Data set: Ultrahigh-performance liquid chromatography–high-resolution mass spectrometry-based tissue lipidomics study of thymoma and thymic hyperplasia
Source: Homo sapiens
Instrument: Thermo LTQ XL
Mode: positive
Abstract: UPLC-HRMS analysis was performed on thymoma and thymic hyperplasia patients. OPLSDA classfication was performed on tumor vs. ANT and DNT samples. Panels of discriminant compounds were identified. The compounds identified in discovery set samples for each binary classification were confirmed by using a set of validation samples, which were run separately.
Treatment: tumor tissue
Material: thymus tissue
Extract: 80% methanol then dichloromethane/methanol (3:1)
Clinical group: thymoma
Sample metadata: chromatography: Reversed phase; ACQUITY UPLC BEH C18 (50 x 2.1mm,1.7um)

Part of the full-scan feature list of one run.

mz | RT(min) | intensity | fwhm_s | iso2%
416.363 | 5.63 | 2.6e4 | 12 | -
806.614 | 5.63 | 2.1e4 | 9 | -
806.509 | 5.63 | 1.6e4 | 11 | -
806.626 | 5.63 | 1.4e4 | 11 | -
807.536 | 5.63 | 1.3e4 | 13 | -
265.195 | 5.63 | 6.0e3 | 12 | -
318.942 | 5.63 | 5.7e3 | 16 | -
605.595 | 5.63 | 5.6e3 | 34 | -
198.668 | 5.63 | 5.2e3 | 21 | -
221.060 | 5.65 | 1.1e4 | 25 | -
196.782 | 5.65 | 1.0e4 | 7 | -
198.671 | 5.65 | 7.1e3 | 11 | -
738.504 | 5.66 | 1.6e4 | 9 | -
141.113 | 5.66 | 1.1e4 | 42 | -
783.558 | 5.66 | 8.5e3 | 7 | -
187.126 | 5.68 | 5.7e3 | 18 | -
113.107 | 5.70 | 8.2e4 | 25 | -
324.216 | 5.70 | 3.0e4 | 13 | -
130.158 | 5.70 | 2.2e4 | 15 | -
703.572 | 5.70 | 2.0e4 | 12 | -
184.180 | 5.70 | 1.1e4 | 56 | -
460.267 | 5.70 | 7.8e3 | 56 | -
273.493 | 5.70 | 6.2e3 | 37 | -
116.143 | 5.71 | 3.6e4 | 58 | -
117.138 | 5.71 | 2.9e4 | 57 | -
116.106 | 5.71 | 1.5e4 | 58 | -
103.122 | 5.71 | 1.2e4 | 33 | -
756.588 | 5.71 | 6.3e3 | 11 | -
756.580 | 5.71 | 5.5e3 | 20 | -
145.169 | 5.73 | 7.3e4 | 50 | -
115.122 | 5.73 | 6.2e4 | 58 | -
111.091 | 5.73 | 5.0e4 | 57 | -
437.343 | 5.73 | 1.2e4 | 56 | -
785.586 | 5.73 | 7.8e3 | 6 | -
182.165 | 5.73 | 5.2e3 | 17 | -
840.572 | 5.75 | 2.2e4 | 10 | -
466.532 | 5.75 | 1.8e4 | 9 | -
692.519 | 5.77 | 8.8e3 | 8 | -
816.571 | 5.78 | 2.6e4 | 8 | 10
721.584 | 5.80 | 7.0e4 | 8 | 7
856.582 | 5.80 | 3.2e4 | 9 | 13
386.376 | 5.80 | 5.8e3 | 9 | -
470.418 | 5.80 | 5.3e3 | 15 | -
369.351 | 5.82 | 5.9e4 | 8 | 2
782.598 | 5.82 | 2.3e4 | 10 | 15
930.602 | 5.82 | 1.2e4 | 10 | 13
782.516 | 5.82 | 7.1e3 | 7 | -
556.564 | 5.82 | 6.1e3 | 8 | -
429.404 | 5.84 | 7.4e4 | 54 | -
100.288 | 5.84 | 3.4e4 | 9 | -
100.399 | 5.84 | 1.5e4 | 8 | -
810.596 | 5.85 | 6.3e3 | 15 | -
198.666 | 5.85 | 5.4e3 | 7 | -
195.644 | 5.85 | 5.0e3 | 9 | -
103.111 | 5.87 | 2.2e4 | 167 | -
905.580 | 5.87 | 8.8e3 | 7 | -
783.609 | 5.87 | 8.1e3 | 9 | -
747.598 | 5.87 | 6.4e3 | 6 | -
898.534 | 5.87 | 5.0e3 | 7 | -
430.406 | 5.89 | 1.2e4 | 36 | -
882.596 | 5.89 | 1.1e4 | 9 | -
804.548 | 5.89 | 8.7e3 | 11 | -
196.784 | 5.89 | 7.5e3 | 16 | -
782.638 | 5.90 | 6.6e3 | 8 | -
540.583 | 5.92 | 5.5e3 | 4 | -
198.672 | 5.92 | 5.3e3 | 8 | -
784.509 | 5.96 | 9.3e3 | 18 | -
541.550 | 5.97 | 9.6e3 | 8 | -
715.571 | 5.97 | 9.3e3 | 12 | -
835.591 | 5.97 | 5.3e3 | 13 | -
132.101 | 5.99 | 8.2e4 | 28 | -
540.514 | 5.99 | 2.5e4 | 10 | -
540.553 | 5.99 | 1.7e4 | 9 | -
566.548 | 5.99 | 1.6e4 | 8 | -
540.497 | 5.99 | 9.7e3 | 4 | -
810.524 | 5.99 | 9.1e3 | 19 | -
790.534 | 5.99 | 6.0e3 | 9 | -
113.107 | 6.01 | 7.6e4 | 6 | -
141.138 | 6.01 | 7.9e3 | 38 | -
661.641 | 6.01 | 5.8e3 | 57 | -
852.557 | 6.02 | 3.5e4 | 11 | 13
928.587 | 6.02 | 1.1e4 | 14 | -
231.116 | 6.02 | 6.0e3 | 16 | -
652.447 | 6.04 | 3.6e4 | 8 | 9
624.415 | 6.04 | 1.0e4 | 9 | -
195.122 | 6.06 | 1.3e4 | 61 | -
240.180 | 6.06 | 7.1e3 | 42 | -
788.540 | 6.06 | 6.6e3 | 10 | -
740.556 | 6.06 | 6.5e3 | 9 | -
794.566 | 6.10 | 2.2e4 | 12 | 11
1192.798 | 6.10 | 9.7e3 | 10 | -
718.535 | 6.10 | 6.4e3 | 25 | -
436.341 | 6.13 | 5.9e4 | 55 | -
878.573 | 6.13 | 5.6e4 | 9 | 11
139.122 | 6.15 | 2.5e4 | 36 | -
530.345 | 6.15 | 1.3e4 | 57 | -
113.107 | 6.17 | 6.9e4 | 15 | -
100.111 | 6.17 | 1.8e4 | 56 | -
143.154 | 6.17 | 1.2e4 | 20 | -
766.572 | 6.17 | 1.1e4 | 14 | -
196.786 | 6.17 | 7.5e3 | 19 | -
283.299 | 6.19 | 7.6e4 | 10 | -
241.252 | 6.19 | 7.0e4 | 10 | -
631.494 | 6.19 | 7.0e4 | 8 | 5
586.436 | 6.19 | 1.7e4 | 9 | -
603.462 | 6.19 | 8.1e3 | 9 | -
429.372 | 6.20 | 4.9e4 | 9 | -
168.122 | 6.20 | 9.3e3 | 34 | -
445.366 | 6.24 | 6.6e4 | 9 | 2
740.521 | 6.26 | 5.7e4 | 8 | 8
266.284 | 6.26 | 5.4e4 | 10 | -
730.536 | 6.26 | 5.0e4 | 12 | 8
309.314 | 6.26 | 1.5e4 | 11 | -
760.509 | 6.26 | 8.3e3 | 15 | -
806.618 | 6.26 | 5.2e3 | 10 | -
132.760 | 6.27 | 1.0e4 | 6 | -
842.587 | 6.27 | 8.6e3 | 13 | -
806.628 | 6.27 | 7.4e3 | 9 | 95
806.508 | 6.27 | 7.0e3 | 6 | -
600.517 | 6.27 | 5.9e3 | 10 | -
828.548 | 6.27 | 5.9e3 | 12 | -
132.871 | 6.27 | 5.5e3 | 5 | -
135.874 | 6.29 | 1.2e4 | 6 | -
135.986 | 6.29 | 8.4e3 | 6 | -
922.534 | 6.31 | 5.6e3 | 6 | -
113.107 | 6.34 | 6.9e4 | 5 | -
790.555 | 6.36 | 7.9e3 | 11 | -
790.535 | 6.36 | 7.8e3 | 14 | -
764.540 | 6.36 | 6.0e3 | 10 | -
809.566 | 6.36 | 5.3e3 | 8 | -
770.567 | 6.38 | 2.7e4 | 11 | 10
1024.674 | 6.38 | 2.3e4 | 10 | 25
522.595 | 6.40 | 8.4e3 | 56 | -
691.572 | 6.40 | 6.7e3 | 10 | -
113.107 | 6.42 | 6.9e4 | 4 | -
104.106 | 6.42 | 1.7e4 | 13 | -
660.638 | 6.42 | 1.3e4 | 61 | -
708.508 | 6.43 | 5.5e3 | 14 | -
879.575 | 6.45 | 1.3e4 | 10 | -
113.107 | 6.49 | 6.2e4 | 9 | -
602.563 | 6.49 | 9.6e3 | 11 | -
555.544 | 6.51 | 2.1e4 | 6 | -
703.636 | 6.51 | 1.0e4 | 3 | -
808.565 | 6.51 | 6.5e3 | 7 | -
750.561 | 6.52 | 7.7e3 | 9 | -
904.586 | 6.54 | 7.8e3 | 12 | -
841.522 | 6.56 | 7.7e3 | 8 | -
718.533 | 6.56 | 5.0e3 | 14 | -
745.540 | 6.58 | 5.0e3 | 14 | -
766.570 | 6.59 | 1.5e4 | 12 | -
703.777 | 6.59 | 1.2e4 | 15 | -
907.514 | 6.59 | 9.9e3 | 19 | -
717.055 | 6.59 | 7.5e3 | 10 | -
714.561 | 6.59 | 5.6e3 | 9 | -
705.928 | 6.59 | 5.5e3 | 9 | -
725.553 | 6.61 | 8.2e4 | 14 | 7
703.524 | 6.61 | 7.8e4 | 12 | 11
703.534 | 6.61 | 7.8e4 | 13 | 11
773.536 | 6.61 | 7.4e4 | 16 | -
703.422 | 6.61 | 2.8e4 | 8 | 21
1066.832 | 6.61 | 2.8e4 | 10 | -
704.633 | 6.61 | 2.6e4 | 14 | -
703.735 | 6.61 | 2.4e4 | 11 | -
703.813 | 6.61 | 2.0e4 | 11 | 23
703.346 | 6.61 | 1.6e4 | 10 | -
703.333 | 6.61 | 1.2e4 | 13 | -
703.253 | 6.61 | 1.1e4 | 10 | -
741.526 | 6.61 | 1.1e4 | 11 | -
704.285 | 6.61 | 7.0e3 | 10 | -
704.166 | 6.61 | 6.5e3 | 9 | -
890.571 | 6.61 | 6.0e3 | 12 | -
704.209 | 6.61 | 5.8e3 | 11 | -
884.612 | 6.61 | 5.2e3 | 21 | -
715.549 | 6.62 | 4.7e4 | 12 | -
704.512 | 6.62 | 2.2e4 | 11 | -
196.783 | 6.62 | 1.6e4 | 8 | -
703.890 | 6.62 | 1.3e4 | 11 | -
703.833 | 6.62 | 1.1e4 | 13 | -
704.004 | 6.62 | 1.0e4 | 8 | -
703.298 | 6.62 | 9.8e3 | 11 | -
704.723 | 6.62 | 9.8e3 | 11 | -
703.911 | 6.62 | 9.3e3 | 9 | -
703.266 | 6.62 | 9.2e3 | 12 | -
704.014 | 6.62 | 8.2e3 | 10 | -
704.200 | 6.62 | 8.1e3 | 8 | -
703.137 | 6.62 | 8.0e3 | 10 | -
704.827 | 6.62 | 7.1e3 | 7 | -
704.101 | 6.62 | 7.1e3 | 9 | -
703.177 | 6.62 | 7.1e3 | 7 | -
704.174 | 6.62 | 6.3e3 | 6 | -
705.003 | 6.62 | 6.1e3 | 7 | -
704.158 | 6.62 | 5.4e3 | 10 | -
703.060 | 6.62 | 5.4e3 | 8 | -
175.896 | 6.64 | 3.0e4 | 15 | -
156.240 | 6.64 | 2.5e4 | 6 | -
704.653 | 6.64 | 2.0e4 | 9 | -
176.021 | 6.64 | 2.0e4 | 10 | -
156.352 | 6.64 | 1.7e4 | 7 | -
1066.852 | 6.64 | 1.5e4 | 6 | -
703.869 | 6.64 | 1.3e4 | 10 | -
703.354 | 6.64 | 1.2e4 | 12 | -
703.304 | 6.64 | 1.2e4 | 10 | -
703.926 | 6.64 | 8.1e3 | 10 | -
703.984 | 6.64 | 7.5e3 | 12 | -
707.597 | 6.64 | 7.4e3 | 10 | -
722.544 | 6.64 | 7.2e3 | 10 | -
705.367 | 6.64 | 7.1e3 | 9 | -
703.154 | 6.64 | 6.5e3 | 8 | -
698.502 | 6.64 | 6.0e3 | 8 | -
698.188 | 6.64 | 5.9e3 | 11 | -
704.952 | 6.64 | 5.7e3 | 5 | -
703.126 | 6.64 | 5.7e3 | 9 | -
709.026 | 6.64 | 5.0e3 | 14 | -
704.608 | 6.65 | 7.3e4 | 12 | -
704.546 | 6.65 | 6.8e4 | 10 | -
704.489 | 6.65 | 2.1e4 | 9 | -
703.319 | 6.65 | 1.2e4 | 9 | -
703.290 | 6.65 | 1.1e4 | 11 | -
704.432 | 6.65 | 1.0e4 | 12 | -
704.071 | 6.65 | 1.0e4 | 5 | -
703.340 | 6.65 | 9.3e3 | 11 | -
703.211 | 6.65 | 8.8e3 | 8 | 49
703.897 | 6.65 | 7.9e3 | 11 | -
702.574 | 6.65 | 7.4e3 | 10 | -
704.138 | 6.65 | 6.9e3 | 11 | -
703.169 | 6.65 | 5.4e3 | 8 | -
1068.819 | 6.65 | 5.0e3 | 8 | -
703.503 | 6.67 | 4.5e4 | 7 | -
703.685 | 6.67 | 2.8e4 | 9 | 15
703.462 | 6.67 | 2.5e4 | 14 | -
607.611 | 6.67 | 2.5e4 | 12 | -
703.438 | 6.67 | 2.5e4 | 10 | -
703.847 | 6.67 | 1.5e4 | 9 | 31
176.146 | 6.67 | 1.3e4 | 15 | -
705.748 | 6.67 | 9.9e3 | 13 | -
703.876 | 6.67 | 9.9e3 | 13 | -
703.941 | 6.67 | 9.7e3 | 12 | -
703.325 | 6.67 | 9.3e3 | 10 | -
703.244 | 6.67 | 8.7e3 | 13 | -
703.919 | 6.67 | 8.6e3 | 11 | -
703.282 | 6.67 | 8.5e3 | 9 | -
703.969 | 6.67 | 8.2e3 | 13 | -
703.996 | 6.67 | 6.3e3 | 8 | -
703.163 | 6.67 | 6.1e3 | 8 | -
1065.845 | 6.67 | 5.0e3 | 8 | -
703.692 | 6.69 | 2.8e4 | 11 | -
703.707 | 6.69 | 2.7e4 | 14 | 18
776.578 | 6.69 | 2.7e4 | 9 | 15
703.453 | 6.69 | 2.4e4 | 14 | -
707.553 | 6.69 | 2.3e4 | 10 | 30
704.528 | 6.69 | 2.2e4 | 8 | -
685.564 | 6.69 | 1.8e4 | 12 | -
198.669 | 6.69 | 1.1e4 | 5 | -
703.933 | 6.69 | 9.9e3 | 11 | -
766.539 | 6.69 | 9.2e3 | 10 | -
703.254 | 6.69 | 8.5e3 | 7 | -
703.946 | 6.69 | 8.4e3 | 7 | -
703.273 | 6.69 | 8.4e3 | 13 | -
703.904 | 6.69 | 8.3e3 | 14 | -
703.976 | 6.69 | 7.6e3 | 9 | -
703.226 | 6.69 | 7.5e3 | 10 | -
705.372 | 6.69 | 7.5e3 | 11 | -
704.021 | 6.69 | 7.2e3 | 5 | -
703.218 | 6.69 | 7.1e3 | 11 | -
704.130 | 6.69 | 6.9e3 | 7 | -
703.120 | 6.69 | 5.9e3 | 9 | -
705.394 | 6.69 | 5.4e3 | 11 | -
716.552 | 6.70 | 1.6e4 | 13 | -
703.798 | 6.70 | 1.4e4 | 11 | -
703.381 | 6.70 | 1.4e4 | 12 | -
703.360 | 6.70 | 1.2e4 | 13 | -
703.312 | 6.70 | 1.1e4 | 11 | -
1106.831 | 6.70 | 1.1e4 | 7 | -
716.065 | 6.70 | 7.2e3 | 8 | -
704.116 | 6.70 | 7.0e3 | 7 | -
703.989 | 6.70 | 6.2e3 | 8 | -
196.782 | 6.72 | 1.7e4 | 4 | -
1106.332 | 6.73 | 2.0e4 | 6 | -
705.541 | 6.73 | 9.6e3 | 6 | -
792.603 | 6.73 | 5.1e3 | 6 | -
748.525 | 6.75 | 1.3e4 | 7 | -
581.558 | 6.75 | 6.0e3 | 6 | -
755.050 | 6.76 | 2.4e4 | 9 | -
185.376 | 6.76 | 1.3e4 | 8 | -
1145.826 | 6.76 | 9.0e3 | 9 | -
862.621 | 6.78 | 4.9e4 | 8 | 14
754.064 | 6.78 | 8.0e3 | 8 | -
782.205 | 6.78 | 7.5e3 | 6 | -
768.590 | 6.78 | 7.2e3 | 10 | -
185.492 | 6.78 | 6.0e3 | 9 | -
185.512 | 6.78 | 5.5e3 | 6 | -
196.784 | 6.79 | 2.7e4 | 12 | -
721.583 | 6.79 | 2.6e4 | 10 | -
782.280 | 6.79 | 1.6e4 | 11 | -
782.858 | 6.79 | 1.6e4 | 8 | -
793.557 | 6.79 | 1.2e4 | 13 | -
782.308 | 6.79 | 1.2e4 | 14 | -
783.824 | 6.79 | 7.2e3 | 10 | -
784.077 | 6.79 | 6.8e3 | 5 | -
785.105 | 6.79 | 6.6e3 | 5 | -
782.664 | 6.81 | 4.6e4 | 12 | 36
782.367 | 6.81 | 2.6e4 | 12 | -
283.741 | 6.81 | 2.5e4 | 16 | -
805.550 | 6.81 | 2.5e4 | 14 | -
818.602 | 6.81 | 2.0e4 | 10 | -
782.791 | 6.81 | 1.7e4 | 11 | -
783.769 | 6.81 | 1.5e4 | 11 | -
716.566 | 6.81 | 1.4e4 | 8 | -
782.885 | 6.81 | 1.4e4 | 11 | -
198.671 | 6.81 | 1.3e4 | 18 | -
732.587 | 6.81 | 1.3e4 | 10 | -
783.743 | 6.81 | 1.2e4 | 5 | -
782.978 | 6.81 | 1.2e4 | 5 | -
783.150 | 6.81 | 1.0e4 | 7 | -
782.938 | 6.81 | 1.0e4 | 13 | -
783.327 | 6.81 | 1.0e4 | 8 | -
782.162 | 6.81 | 9.6e3 | 11 | -
782.955 | 6.81 | 8.3e3 | 8 | -
784.314 | 6.81 | 7.6e3 | 7 | -
782.177 | 6.81 | 6.7e3 | 15 | -
786.128 | 6.81 | 6.7e3 | 5 | -
782.675 | 6.82 | 5.8e4 | 10 | 28
782.458 | 6.82 | 5.5e4 | 10 | -
783.500 | 6.82 | 5.3e4 | 9 | -
782.429 | 6.82 | 3.0e4 | 13 | -
783.678 | 6.82 | 3.0e4 | 9 | -
782.700 | 6.82 | 2.7e4 | 11 | -
782.379 | 6.82 | 2.6e4 | 10 | -
782.416 | 6.82 | 2.5e4 | 12 | -
782.404 | 6.82 | 2.5e4 | 15 | -
783.693 | 6.82 | 1.8e4 | 12 | -
783.718 | 6.82 | 1.8e4 | 11 | -
782.259 | 6.82 | 1.5e4 | 6 | -
899.537 | 6.82 | 1.5e4 | 14 | -
782.240 | 6.82 | 1.4e4 | 11 | -
782.225 | 6.82 | 1.4e4 | 11 | -
783.703 | 6.82 | 1.3e4 | 12 | -
1194.832 | 6.82 | 1.2e4 | 5 | -
782.120 | 6.82 | 1.1e4 | 10 | -
783.117 | 6.82 | 1.1e4 | 9 | -
732.516 | 6.82 | 1.1e4 | 17 | -
784.259 | 6.82 | 1.1e4 | 8 | -
788.966 | 6.82 | 7.8e3 | 11 | -
1184.839 | 6.82 | 7.4e3 | 6 | -
781.877 | 6.82 | 7.4e3 | 7 | -
782.031 | 6.82 | 7.3e3 | 8 | -
781.995 | 6.82 | 7.2e3 | 9 | -
783.882 | 6.82 | 7.0e3 | 13 | -
196.865 | 6.82 | 7.0e3 | 9 | -
776.253 | 6.82 | 6.4e3 | 12 | -
784.021 | 6.82 | 6.1e3 | 10 | -
196.787 | 6.84 | 2.8e4 | 5 | -
783.483 | 6.84 | 2.4e4 | 8 | -
195.770 | 6.84 | 2.3e4 | 10 | -
786.590 | 6.84 | 2.2e4 | 7 | -
173.906 | 6.84 | 1.9e4 | 6 | -
782.293 | 6.84 | 1.7e4 | 9 | -
782.187 | 6.84 | 1.1e4 | 11 | -
782.143 | 6.84 | 8.7e3 | 6 | -
870.539 | 6.84 | 8.4e3 | 11 | -
783.164 | 6.84 | 8.3e3 | 10 | -
805.566 | 6.84 | 7.4e3 | 7 | -
785.166 | 6.84 | 7.2e3 | 8 | -
783.969 | 6.84 | 6.8e3 | 5 | -
781.852 | 6.84 | 5.9e3 | 5 | -
755.182 | 6.84 | 5.8e3 | 6 | -
781.930 | 6.84 | 5.8e3 | 8 | -
196.705 | 6.84 | 5.6e3 | 12 | -
174.017 | 6.84 | 5.4e3 | 5 | -
804.547 | 6.85 | 5.4e4 | 13 | -
790.533 | 6.85 | 5.2e4 | 14 | -
195.645 | 6.85 | 4.4e4 | 15 | -
196.784 | 6.85 | 2.9e4 | 5 | -
173.795 | 6.85 | 2.7e4 | 5 | -
195.895 | 6.85 | 2.1e4 | 14 | -
198.674 | 6.85 | 1.9e4 | 5 | -
782.336 | 6.85 | 1.9e4 | 10 | -
783.442 | 6.85 | 1.5e4 | 11 | -
782.833 | 6.85 | 1.5e4 | 13 | -
781.572 | 6.85 | 1.3e4 | 10 | -
782.873 | 6.85 | 9.6e3 | 12 | -
783.869 | 6.85 | 9.5e3 | 7 | -
783.785 | 6.85 | 9.4e3 | 12 | -
782.151 | 6.85 | 9.3e3 | 10 | -
781.982 | 6.85 | 9.2e3 | 9 | -
784.800 | 6.85 | 9.2e3 | 11 | -
782.050 | 6.85 | 8.9e3 | 6 | -
784.743 | 6.85 | 8.4e3 | 5 | -
782.022 | 6.85 | 8.4e3 | 7 | -
784.147 | 6.85 | 7.7e3 | 5 | -
781.967 | 6.85 | 7.4e3 | 6 | -
781.955 | 6.85 | 7.1e3 | 6 | -
785.373 | 6.85 | 6.5e3 | 6 | -
273.493 | 6.87 | 1.9e4 | 14 | -
785.120 | 6.87 | 1.5e4 | 11 | -
782.822 | 6.87 | 1.3e4 | 13 | -
783.426 | 6.87 | 1.3e4 | 14 | -
818.048 | 6.87 | 1.2e4 | 7 | -
820.521 | 6.87 | 1.2e4 | 11 | -
782.924 | 6.87 | 1.2e4 | 7 | -
